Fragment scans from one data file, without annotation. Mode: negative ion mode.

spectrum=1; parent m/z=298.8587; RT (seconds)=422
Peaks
Mz 77.038 intensity 0.907
Mz 87.950 intensity 0.980
Mz 226.755 intensity 0.935
Mz 280.139 intensity 1.000

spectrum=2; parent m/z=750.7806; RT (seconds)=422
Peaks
Mz 69.055 intensity 0.087
Mz 96.969 intensity 0.164
Mz 112.000 intensity 0.095
Mz 194.947 intensity 0.147
Mz 318.874 intensity 0.166
Mz 420.825 intensity 0.235
Mz 438.835 intensity 0.166
Mz 456.848 intensity 1.000
Mz 576.144 intensity 0.143

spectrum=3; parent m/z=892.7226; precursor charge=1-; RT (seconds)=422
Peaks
Mz 104.102 intensity 0.646
Mz 197.836 intensity 0.819
Mz 255.939 intensity 0.604
Mz 490.701 intensity 0.682
Mz 544.761 intensity 1.000
Mz 550.574 intensity 0.732
Mz 646.571 intensity 0.854

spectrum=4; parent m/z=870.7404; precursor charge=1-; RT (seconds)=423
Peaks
Mz 73.919 intensity 0.528
Mz 81.073 intensity 0.661
Mz 372.841 intensity 0.708
Mz 449.341 intensity 0.775
Mz 525.565 intensity 0.717
Mz 576.815 intensity 1.000
Mz 610.332 intensity 0.940
Mz 813.872 intensity 0.777

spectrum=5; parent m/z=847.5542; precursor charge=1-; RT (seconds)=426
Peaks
Mz 121.104 intensity 0.480
Mz 146.981 intensity 0.522
Mz 158.069 intensity 0.452
Mz 195.068 intensity 0.495
Mz 279.952 intensity 0.567
Mz 307.263 intensity 0.614
Mz 309.278 intensity 1.000
Mz 333.279 intensity 0.775
Mz 384.371 intensity 0.618
Mz 825.155 intensity 0.569
Mz 847.549 intensity 0.720

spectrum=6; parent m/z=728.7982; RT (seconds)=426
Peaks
Mz 416.450 intensity 0.935
Mz 540.681 intensity 1.000
Mz 621.026 intensity 0.942
Mz 630.034 intensity 0.941

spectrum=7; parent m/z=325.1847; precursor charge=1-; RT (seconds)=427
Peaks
Mz 71.105 intensity 0.007
Mz 138.866 intensity 0.007
Mz 183.012 intensity 0.011
Mz 265.836 intensity 0.008
Mz 274.710 intensity 0.009
Mz 325.184 intensity 1.000

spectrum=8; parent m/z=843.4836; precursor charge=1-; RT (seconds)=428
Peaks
Mz 67.912 intensity 0.097
Mz 253.218 intensity 0.517
Mz 281.250 intensity 1.000
Mz 600.813 intensity 0.151
Mz 745.509 intensity 0.262

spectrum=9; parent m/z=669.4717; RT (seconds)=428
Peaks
Mz 96.969 intensity 0.054
Mz 148.166 intensity 0.042
Mz 305.249 intensity 0.907
Mz 306.252 intensity 1.000
Mz 363.000 intensity 0.047
Mz 380.222 intensity 0.068
Mz 381.222 intensity 0.106
Mz 436.792 intensity 0.086
Mz 571.610 intensity 0.048
Mz 669.473 intensity 0.099

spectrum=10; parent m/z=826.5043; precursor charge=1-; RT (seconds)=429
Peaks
Mz 78.959 intensity 0.105
Mz 96.970 intensity 1.000
Mz 108.970 intensity 0.052
Mz 154.019 intensity 0.061
Mz 230.058 intensity 0.050
Mz 284.189 intensity 0.055
Mz 612.907 intensity 0.060

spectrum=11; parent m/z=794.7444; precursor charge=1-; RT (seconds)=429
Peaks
Mz 78.958 intensity 0.871
Mz 81.997 intensity 0.593
Mz 96.970 intensity 1.000
Mz 264.923 intensity 0.683
Mz 288.123 intensity 0.883
Mz 418.659 intensity 0.715

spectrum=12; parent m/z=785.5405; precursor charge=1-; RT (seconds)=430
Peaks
Mz 78.959 intensity 0.124
Mz 96.970 intensity 0.072
Mz 152.996 intensity 0.118
Mz 267.231 intensity 0.070
Mz 279.233 intensity 0.231
Mz 281.248 intensity 1.000
Mz 282.251 intensity 0.096
Mz 293.249 intensity 0.804
Mz 294.052 intensity 0.053
Mz 295.264 intensity 0.202
Mz 307.264 intensity 0.090
Mz 785.537 intensity 0.301

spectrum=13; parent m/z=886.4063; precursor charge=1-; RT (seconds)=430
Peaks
Mz 73.886 intensity 0.083
Mz 77.018 intensity 0.092
Mz 78.959 intensity 0.135
Mz 96.970 intensity 0.404
Mz 233.061 intensity 0.091
Mz 281.248 intensity 0.180
Mz 305.249 intensity 1.000
Mz 306.251 intensity 0.109
Mz 499.298 intensity 0.100
Mz 635.224 intensity 0.104
Mz 668.470 intensity 0.199
Mz 715.187 intensity 0.113

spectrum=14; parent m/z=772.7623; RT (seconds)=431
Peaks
Mz 96.970 intensity 0.020
Mz 152.996 intensity 0.047
Mz 279.233 intensity 0.120
Mz 280.238 intensity 0.078
Mz 281.249 intensity 1.000
Mz 282.252 intensity 0.074
Mz 442.808 intensity 0.052
Mz 460.817 intensity 0.048

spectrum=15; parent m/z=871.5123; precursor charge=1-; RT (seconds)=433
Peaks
Mz 96.960 intensity 0.188
Mz 281.249 intensity 1.000
Mz 773.537 intensity 0.166

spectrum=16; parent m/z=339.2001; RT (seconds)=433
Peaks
Mz 96.970 intensity 0.034
Mz 137.873 intensity 0.024
Mz 187.861 intensity 0.031
Mz 188.927 intensity 0.024
Mz 339.200 intensity 1.000

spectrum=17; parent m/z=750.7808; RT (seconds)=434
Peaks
Mz 96.969 intensity 0.293
Mz 194.946 intensity 0.267
Mz 213.081 intensity 0.163
Mz 216.928 intensity 0.177
Mz 227.200 intensity 0.201
Mz 255.233 intensity 0.311
Mz 318.879 intensity 0.223
Mz 336.879 intensity 0.164
Mz 378.036 intensity 0.160
Mz 402.814 intensity 0.221
Mz 420.826 intensity 0.386
Mz 456.847 intensity 1.000
Mz 746.562 intensity 0.184

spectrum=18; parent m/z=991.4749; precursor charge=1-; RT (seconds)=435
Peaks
Mz 90.873 intensity 0.035
Mz 104.984 intensity 0.034
Mz 117.920 intensity 0.037
Mz 151.818 intensity 0.039
Mz 281.249 intensity 1.000
Mz 354.723 intensity 0.040
Mz 415.320 intensity 0.047
Mz 502.684 intensity 0.061
Mz 773.543 intensity 0.306
Mz 862.392 intensity 0.043

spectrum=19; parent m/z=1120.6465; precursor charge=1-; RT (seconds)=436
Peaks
Mz 78.959 intensity 0.522
Mz 96.970 intensity 1.000
Mz 97.117 intensity 0.054
Mz 101.971 intensity 0.061
Mz 424.475 intensity 0.076
Mz 1120.634 intensity 0.105

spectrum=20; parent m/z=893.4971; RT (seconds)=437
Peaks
Mz 75.872 intensity 0.027
Mz 176.058 intensity 0.028
Mz 249.281 intensity 0.029
Mz 281.249 intensity 1.000
Mz 773.540 intensity 0.217
Mz 864.561 intensity 0.031

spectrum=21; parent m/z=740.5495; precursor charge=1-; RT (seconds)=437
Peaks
Mz 152.996 intensity 0.096
Mz 241.218 intensity 0.450
Mz 288.293 intensity 1.000
Mz 289.296 intensity 0.046
Mz 451.245 intensity 0.022
Mz 469.257 intensity 0.028
Mz 740.549 intensity 0.283

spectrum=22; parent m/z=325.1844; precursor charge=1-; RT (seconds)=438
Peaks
Mz 52.066 intensity 0.006
Mz 87.938 intensity 0.008
Mz 93.969 intensity 0.008
Mz 183.012 intensity 0.034
Mz 200.996 intensity 0.009
Mz 203.919 intensity 0.008
Mz 325.184 intensity 1.000

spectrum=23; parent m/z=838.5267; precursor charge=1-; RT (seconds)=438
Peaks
Mz 96.960 intensity 0.118
Mz 152.996 intensity 0.071
Mz 241.217 intensity 0.369
Mz 288.293 intensity 1.000
Mz 377.211 intensity 0.022
Mz 740.549 intensity 0.399

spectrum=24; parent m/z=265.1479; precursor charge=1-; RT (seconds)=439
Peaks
Mz 90.054 intensity 0.011
Mz 90.126 intensity 0.007
Mz 96.960 intensity 0.302
Mz 179.219 intensity 0.007
Mz 265.148 intensity 1.000

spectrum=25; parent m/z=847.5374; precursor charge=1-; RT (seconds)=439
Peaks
Mz 60.893 intensity 0.114
Mz 63.970 intensity 0.108
Mz 214.912 intensity 0.130
Mz 241.012 intensity 0.287
Mz 281.249 intensity 0.177
Mz 293.247 intensity 0.191
Mz 305.248 intensity 0.553
Mz 331.263 intensity 0.281
Mz 553.280 intensity 0.138
Mz 749.704 intensity 0.156
Mz 847.545 intensity 1.000

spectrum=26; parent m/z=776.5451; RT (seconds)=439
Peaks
Mz 134.837 intensity 0.031
Mz 194.934 intensity 0.029
Mz 253.218 intensity 0.041
Mz 254.222 intensity 0.060
Mz 281.249 intensity 0.746
Mz 282.252 intensity 1.000
Mz 283.255 intensity 0.614
Mz 284.257 intensity 0.136
Mz 776.545 intensity 0.227

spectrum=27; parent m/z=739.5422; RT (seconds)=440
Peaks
Mz 78.959 intensity 0.024
Mz 152.996 intensity 0.137
Mz 241.217 intensity 0.487
Mz 287.286 intensity 0.349
Mz 288.293 intensity 1.000
Mz 377.209 intensity 0.025
Mz 469.258 intensity 0.044
Mz 739.540 intensity 0.077

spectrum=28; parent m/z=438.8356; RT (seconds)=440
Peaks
Mz 59.009 intensity 0.239
Mz 78.959 intensity 0.234
Mz 96.970 intensity 1.000
Mz 220.828 intensity 0.269
Mz 253.024 intensity 0.263
Mz 300.865 intensity 0.479
Mz 315.208 intensity 0.247
Mz 398.109 intensity 0.232
Mz 402.816 intensity 0.292
Mz 404.494 intensity 0.290

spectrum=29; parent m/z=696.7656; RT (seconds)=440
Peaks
Mz 58.973 intensity 0.634
Mz 67.926 intensity 0.693
Mz 114.024 intensity 0.827
Mz 312.819 intensity 0.835
Mz 365.361 intensity 0.884
Mz 457.350 intensity 0.920
Mz 653.997 intensity 1.000

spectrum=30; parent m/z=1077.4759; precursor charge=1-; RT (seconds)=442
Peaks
Mz 81.975 intensity 0.029
Mz 241.012 intensity 0.167
Mz 255.233 intensity 0.177
Mz 305.250 intensity 0.163
Mz 339.732 intensity 0.045
Mz 553.283 intensity 0.054
Mz 590.501 intensity 0.037
Mz 598.335 intensity 0.044
Mz 859.540 intensity 1.000

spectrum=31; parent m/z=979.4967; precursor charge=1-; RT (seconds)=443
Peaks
Mz 79.063 intensity 0.093
Mz 158.998 intensity 0.092
Mz 175.086 intensity 0.115
Mz 241.013 intensity 0.210
Mz 255.233 intensity 0.247
Mz 305.249 intensity 0.616
Mz 353.342 intensity 0.112
Mz 488.654 intensity 0.117
Mz 553.275 intensity 0.159
Mz 859.536 intensity 1.000
Mz 906.078 intensity 0.116

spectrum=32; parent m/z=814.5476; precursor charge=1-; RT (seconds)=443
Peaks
Mz 78.959 intensity 0.307
Mz 90.015 intensity 0.029
Mz 96.970 intensity 1.000
Mz 130.836 intensity 0.029
Mz 130.847 intensity 0.025
Mz 225.767 intensity 0.032
Mz 356.268 intensity 0.029
Mz 383.365 intensity 0.026

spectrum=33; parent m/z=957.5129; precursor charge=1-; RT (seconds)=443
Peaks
Mz 96.960 intensity 0.175
Mz 144.115 intensity 0.166
Mz 241.011 intensity 0.263
Mz 255.233 intensity 0.255
Mz 305.247 intensity 0.203
Mz 362.961 intensity 0.162
Mz 499.600 intensity 0.202
Mz 859.538 intensity 1.000

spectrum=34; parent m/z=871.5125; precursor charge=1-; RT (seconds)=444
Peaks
Mz 96.960 intensity 0.202
Mz 152.996 intensity 0.038
Mz 281.249 intensity 1.000
Mz 282.252 intensity 0.032
Mz 417.241 intensity 0.023
Mz 773.537 intensity 0.203

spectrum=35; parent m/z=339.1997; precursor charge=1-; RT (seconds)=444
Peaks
Mz 54.193 intensity 0.022
Mz 76.234 intensity 0.035
Mz 106.462 intensity 0.028
Mz 174.871 intensity 0.030
Mz 195.758 intensity 0.030
Mz 197.353 intensity 0.038
Mz 339.200 intensity 1.000

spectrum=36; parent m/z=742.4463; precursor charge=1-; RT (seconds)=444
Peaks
Mz 96.970 intensity 0.021
Mz 129.979 intensity 0.022
Mz 180.853 intensity 0.025
Mz 281.249 intensity 1.000
Mz 288.293 intensity 0.088
Mz 289.295 intensity 0.026
Mz 329.911 intensity 0.023
Mz 335.892 intensity 0.022
Mz 380.220 intensity 0.040
Mz 388.099 intensity 0.022
Mz 644.467 intensity 0.208

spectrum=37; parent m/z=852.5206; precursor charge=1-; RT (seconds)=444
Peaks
Mz 77.998 intensity 0.084
Mz 78.959 intensity 0.472
Mz 96.969 intensity 1.000
Mz 171.904 intensity 0.097
Mz 192.893 intensity 0.083
Mz 196.088 intensity 0.081
Mz 460.783 intensity 0.089

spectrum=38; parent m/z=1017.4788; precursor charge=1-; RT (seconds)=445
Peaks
Mz 78.959 intensity 0.248
Mz 96.969 intensity 0.491
Mz 122.920 intensity 0.038
Mz 174.888 intensity 0.033
Mz 198.918 intensity 0.670
Mz 216.929 intensity 1.000
Mz 253.734 intensity 0.039
Mz 307.266 intensity 0.033
Mz 348.867 intensity 0.037
Mz 544.317 intensity 0.036
Mz 799.557 intensity 0.043
Mz 837.822 intensity 0.046

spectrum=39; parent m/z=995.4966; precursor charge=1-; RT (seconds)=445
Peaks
Mz 78.959 intensity 0.301
Mz 96.970 intensity 1.000
Mz 176.936 intensity 0.102
Mz 194.946 intensity 0.093
Mz 237.881 intensity 0.024
Mz 351.835 intensity 0.024
Mz 362.042 intensity 0.024
Mz 570.772 intensity 0.025
Mz 687.547 intensity 0.190
Mz 799.538 intensity 0.396
Mz 853.453 intensity 0.026

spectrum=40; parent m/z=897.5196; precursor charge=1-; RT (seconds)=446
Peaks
Mz 78.959 intensity 0.228
Mz 96.970 intensity 1.000
Mz 168.043 intensity 0.020
Mz 176.936 intensity 0.084
Mz 194.947 intensity 0.051
Mz 281.249 intensity 0.056
Mz 307.264 intensity 0.064
Mz 687.547 intensity 0.124
Mz 799.543 intensity 0.157

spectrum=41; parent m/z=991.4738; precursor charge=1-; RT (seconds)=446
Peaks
Mz 147.022 intensity 0.103
Mz 281.248 intensity 1.000
Mz 516.773 intensity 0.098
Mz 759.894 intensity 0.134
Mz 773.536 intensity 0.402

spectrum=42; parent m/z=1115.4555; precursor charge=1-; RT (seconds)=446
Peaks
Mz 78.959 intensity 0.146
Mz 96.969 intensity 0.288
Mz 176.936 intensity 0.030
Mz 194.946 intensity 0.022
Mz 198.918 intensity 0.608
Mz 216.929 intensity 1.000
Mz 296.894 intensity 0.024
Mz 314.905 intensity 0.111
Mz 799.544 intensity 0.023
Mz 1097.460 intensity 0.020

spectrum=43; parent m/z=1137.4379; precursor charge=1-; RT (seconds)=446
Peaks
Mz 78.959 intensity 0.110
Mz 96.970 intensity 0.122
Mz 146.073 intensity 0.054
Mz 198.918 intensity 0.092
Mz 216.929 intensity 0.405
Mz 300.867 intensity 0.756
Mz 318.877 intensity 1.000
Mz 336.888 intensity 0.519
Mz 369.326 intensity 0.062
Mz 477.375 intensity 0.055
Mz 585.148 intensity 0.051
Mz 646.423 intensity 0.061
Mz 859.300 intensity 0.065
Mz 1132.297 intensity 0.073

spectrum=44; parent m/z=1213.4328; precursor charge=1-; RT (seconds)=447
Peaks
Mz 96.970 intensity 0.299
Mz 106.993 intensity 0.047
Mz 176.937 intensity 0.055
Mz 198.918 intensity 0.540
Mz 216.929 intensity 1.000
Mz 272.776 intensity 0.049
Mz 314.905 intensity 0.227
Mz 480.722 intensity 0.058

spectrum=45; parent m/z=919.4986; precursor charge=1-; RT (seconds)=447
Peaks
Mz 78.959 intensity 0.336
Mz 96.970 intensity 0.922
Mz 198.918 intensity 1.000
Mz 216.928 intensity 0.921
Mz 530.839 intensity 0.025

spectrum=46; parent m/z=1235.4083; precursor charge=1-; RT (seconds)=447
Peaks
Mz 139.083 intensity 0.070
Mz 198.918 intensity 0.133
Mz 216.928 intensity 0.387
Mz 239.268 intensity 0.078
Mz 300.866 intensity 0.907
Mz 318.877 intensity 1.000
Mz 336.889 intensity 0.882
Mz 395.177 intensity 0.073
Mz 718.414 intensity 0.083
Mz 863.741 intensity 0.076
Mz 933.183 intensity 0.086
Mz 1045.524 intensity 0.080

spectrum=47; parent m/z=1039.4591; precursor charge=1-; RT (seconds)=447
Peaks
Mz 76.901 intensity 0.092
Mz 78.104 intensity 0.102
Mz 78.958 intensity 0.202
Mz 96.970 intensity 0.229
Mz 112.016 intensity 0.108
Mz 178.843 intensity 0.116
Mz 185.058 intensity 0.102
Mz 187.936 intensity 0.096
Mz 198.918 intensity 0.160
Mz 216.928 intensity 0.230
Mz 300.867 intensity 1.000
Mz 318.877 intensity 0.721
Mz 336.889 intensity 0.188
Mz 519.446 intensity 0.108

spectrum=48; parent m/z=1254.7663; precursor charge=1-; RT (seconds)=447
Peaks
Mz 164.990 intensity 0.781
Mz 168.143 intensity 0.827
Mz 334.013 intensity 0.805
Mz 628.868 intensity 0.984
Mz 838.383 intensity 0.921
Mz 1197.399 intensity 1.000

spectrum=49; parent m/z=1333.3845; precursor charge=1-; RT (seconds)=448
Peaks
Mz 95.101 intensity 0.238
Mz 113.982 intensity 0.254
Mz 139.008 intensity 0.467
Mz 250.234 intensity 0.284
Mz 296.041 intensity 0.235
Mz 300.865 intensity 0.386
Mz 318.876 intensity 1.000
Mz 336.890 intensity 0.776
Mz 357.357 intensity 0.302
Mz 532.208 intensity 0.264

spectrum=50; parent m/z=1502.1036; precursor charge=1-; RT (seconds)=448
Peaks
Mz 168.043 intensity 0.079
Mz 271.221 intensity 0.056
Mz 596.571 intensity 0.074
Mz 687.549 intensity 0.639
Mz 799.541 intensity 1.000

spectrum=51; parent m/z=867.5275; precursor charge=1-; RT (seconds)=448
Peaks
Mz 78.959 intensity 0.189
Mz 96.970 intensity 1.000
Mz 158.871 intensity 0.037
Mz 164.957 intensity 0.785
Mz 206.174 intensity 0.034
Mz 225.775 intensity 0.036
Mz 240.260 intensity 0.030
Mz 322.807 intensity 0.033
Mz 393.937 intensity 0.032
Mz 419.380 intensity 0.035
Mz 455.189 intensity 0.035
Mz 541.572 intensity 0.047
Mz 676.033 intensity 0.036
Mz 799.533 intensity 0.036

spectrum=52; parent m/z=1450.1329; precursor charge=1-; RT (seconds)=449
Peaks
Mz 168.043 intensity 0.159
Mz 687.546 intensity 1.000

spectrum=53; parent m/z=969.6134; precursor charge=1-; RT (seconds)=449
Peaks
Mz 73.904 intensity 0.225
Mz 95.014 intensity 0.323
Mz 175.024 intensity 0.222
Mz 508.317 intensity 0.288
Mz 533.276 intensity 1.000
Mz 969.615 intensity 0.965

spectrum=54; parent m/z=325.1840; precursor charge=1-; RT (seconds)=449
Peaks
Mz 104.017 intensity 0.024
Mz 222.791 intensity 0.027
Mz 307.984 intensity 0.026
Mz 325.184 intensity 1.000

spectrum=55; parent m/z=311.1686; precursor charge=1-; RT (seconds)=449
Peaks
Mz 74.023 intensity 0.018
Mz 77.914 intensity 0.018
Mz 139.166 intensity 0.019
Mz 311.169 intensity 1.000

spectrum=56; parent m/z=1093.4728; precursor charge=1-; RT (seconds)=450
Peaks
Mz 78.959 intensity 0.210
Mz 96.969 intensity 1.000
Mz 147.177 intensity 0.154
Mz 194.945 intensity 0.161
Mz 274.044 intensity 0.162
Mz 325.865 intensity 0.134
Mz 388.347 intensity 0.160
Mz 451.709 intensity 0.147
Mz 454.941 intensity 0.150
Mz 799.538 intensity 0.879

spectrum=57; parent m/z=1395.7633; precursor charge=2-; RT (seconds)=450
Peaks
Mz 194.946 intensity 0.411
Mz 219.820 intensity 0.078
Mz 379.820 intensity 0.082
Mz 387.901 intensity 0.105
Mz 566.191 intensity 0.097
Mz 629.268 intensity 0.096
Mz 687.541 intensity 0.178
Mz 799.540 intensity 1.000
Mz 800.542 intensity 0.370
Mz 1208.996 intensity 0.114
Mz 1209.269 intensity 0.112
Mz 1663.753 intensity 0.120
Mz 1752.884 intensity 0.124
Mz 2247.652 intensity 0.129

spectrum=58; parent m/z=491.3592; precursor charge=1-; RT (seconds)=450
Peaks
Mz 154.129 intensity 0.215
Mz 209.937 intensity 0.223
Mz 288.167 intensity 0.235
Mz 473.190 intensity 1.000

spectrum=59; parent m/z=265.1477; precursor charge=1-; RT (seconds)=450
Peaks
Mz 87.925 intensity 0.025
Mz 96.960 intensity 0.336
Mz 96.983 intensity 0.018
Mz 112.118 intensity 0.023
Mz 265.148 intensity 1.000

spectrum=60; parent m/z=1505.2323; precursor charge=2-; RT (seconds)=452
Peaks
Mz 347.462 intensity 0.759
Mz 1268.529 intensity 1.000

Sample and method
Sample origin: Homo sapiens
Mass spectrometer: Thermo Q Exactive Orbitrap
Method: negative polarity, reversed-phase C18
Strain: LNCaP AI
Material: LNCaP AI cells
Extract: butanol-methanol (1:1)
Sample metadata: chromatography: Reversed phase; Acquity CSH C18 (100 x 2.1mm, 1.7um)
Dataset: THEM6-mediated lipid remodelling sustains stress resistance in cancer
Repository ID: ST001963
